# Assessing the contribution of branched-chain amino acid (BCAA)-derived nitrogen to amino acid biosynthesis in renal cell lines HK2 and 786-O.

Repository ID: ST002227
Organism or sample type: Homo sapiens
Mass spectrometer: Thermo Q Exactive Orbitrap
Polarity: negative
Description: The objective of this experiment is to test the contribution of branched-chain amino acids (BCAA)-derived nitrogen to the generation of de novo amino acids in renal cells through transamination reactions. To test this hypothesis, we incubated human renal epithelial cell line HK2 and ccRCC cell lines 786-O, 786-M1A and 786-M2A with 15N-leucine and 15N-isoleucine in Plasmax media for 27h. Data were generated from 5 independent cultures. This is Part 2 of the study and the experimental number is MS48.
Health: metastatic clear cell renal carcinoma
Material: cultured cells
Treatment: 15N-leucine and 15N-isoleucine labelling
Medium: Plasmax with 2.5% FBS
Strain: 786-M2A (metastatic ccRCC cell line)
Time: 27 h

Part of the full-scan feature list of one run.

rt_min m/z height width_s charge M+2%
13.20 611.144 2.7e5 13 - -
13.20 275.872 2.3e5 33 1 -
13.20 270.925 1.2e5 12 - -
13.20 350.891 1.1e5 10 - -
13.20 306.908 7.4e4 14 - -
13.20 75.009 7.0e4 24 - -
13.22 527.955 6.7e5 42 1 30
13.22 266.900 2.9e5 10 - -
13.22 264.952 2.4e5 9 - -
13.22 125.900 2.3e5 10 - -
13.22 324.918 1.8e5 11 - -
13.22 334.957 1.3e5 6 - -
13.22 352.968 1.2e5 9 - -
13.22 261.072 1.1e5 11 - -
13.22 180.066 6.9e4 32 - -
13.24 244.952 3.1e5 11 - -
13.24 263.475 2.8e5 28 2 -
13.24 305.068 1.5e5 14 2 -
13.24 226.941 1.0e5 15 - -
13.24 148.964 7.5e4 10 - -
13.26 247.057 3.2e5 9 - -
13.26 322.929 1.8e5 11 - -
13.26 430.826 9.7e4 27 - -
13.26 248.054 8.4e4 10 - -
13.28 276.072 1.3e5 9 - -
13.28 527.973 9.4e4 22 - -
13.28 229.046 7.7e4 9 - -
13.30 352.849 4.2e5 32 1 -
13.30 176.895 5.8e4 14 - -
13.32 402.010 1.4e5 29 - -
13.34 252.924 4.3e5 18 - -
13.34 274.056 2.8e5 10 - -
13.34 94.993 1.6e5 24 - -
13.34 196.904 1.5e5 11 - -
13.34 390.868 7.2e4 13 - -
13.34 275.053 6.3e4 11 - -
13.37 116.928 8.0e5 29 - -
13.37 105.936 7.1e5 14 - -
13.37 125.900 2.0e5 8 - -
13.37 312.891 2.0e5 15 - -
13.37 253.923 6.2e4 13 - -
13.37 140.071 5.6e4 20 - -
13.37 340.930 5.4e4 14 - -
13.39 330.901 1.9e5 18 1 -
13.41 84.009 7.2e5 23 - -
13.41 214.832 7.6e4 116 - -
13.41 273.001 7.5e4 9 - -
13.41 351.860 6.5e4 16 - -
13.43 76.970 1.7e5 10 - -
13.43 78.919 1.5e5 41 - -
13.43 290.967 8.0e4 11 - -
13.43 348.912 5.9e4 14 - -
13.45 121.029 6.8e5 11 - -
13.45 262.056 9.0e4 11 - -
13.47 134.894 4.3e5 8 - -
13.47 125.900 2.3e5 18 - -
13.47 99.926 1.0e5 29 - -
13.47 219.166 9.0e4 42 - -
13.47 180.842 7.3e4 6 - -
13.47 275.017 6.7e4 25 - -
13.47 294.179 6.2e4 5 - -
13.49 129.092 6.0e5 18 - -
13.49 87.009 2.3e5 5 - -
13.51 191.012 5.2e5 9 - -
13.51 191.028 4.1e5 17 - -
13.51 189.040 8.1e4 13 - -
13.54 85.029 3.0e5 18 - -
13.54 290.944 8.2e4 10 - -
13.54 246.936 5.9e4 6 - -
13.54 184.954 5.5e4 18 - -
13.56 80.012 2.5e5 136 - -
13.56 80.917 1.9e5 31 - -
13.56 205.035 1.8e5 15 - -
13.56 198.954 9.0e4 277 - -
13.56 372.970 8.7e4 15 - -
13.56 380.851 6.5e4 34 - -
13.56 273.942 6.0e4 11 - -
13.56 250.942 5.9e4 9 - -
13.56 248.938 5.8e4 10 - -
13.58 294.993 2.6e5 25 - -
13.58 604.069 2.3e5 10 1 -
13.58 175.024 9.2e4 20 - -
13.58 192.019 6.7e4 23 - -
13.60 190.994 2.4e5 13 - -
13.60 191.032 1.3e5 25 - -
13.60 99.926 9.4e4 5 - -
13.60 115.921 6.9e4 15 - -
13.62 96.977 2.4e5 14 - -
13.62 191.045 2.1e5 11 - -
13.62 94.993 1.8e5 20 - -
13.62 207.102 1.2e5 297 - -
13.62 191.005 8.6e4 20 - -
13.62 293.997 7.3e4 17 - -
13.64 213.078 1.1e5 271 - -
13.64 118.918 8.7e4 28 - -
13.64 478.827 6.3e4 10 - -
13.66 107.934 3.3e5 34 - -
13.66 260.892 1.2e5 116 - -
13.66 91.040 9.8e4 288 - -
13.66 191.034 7.6e4 19 - -
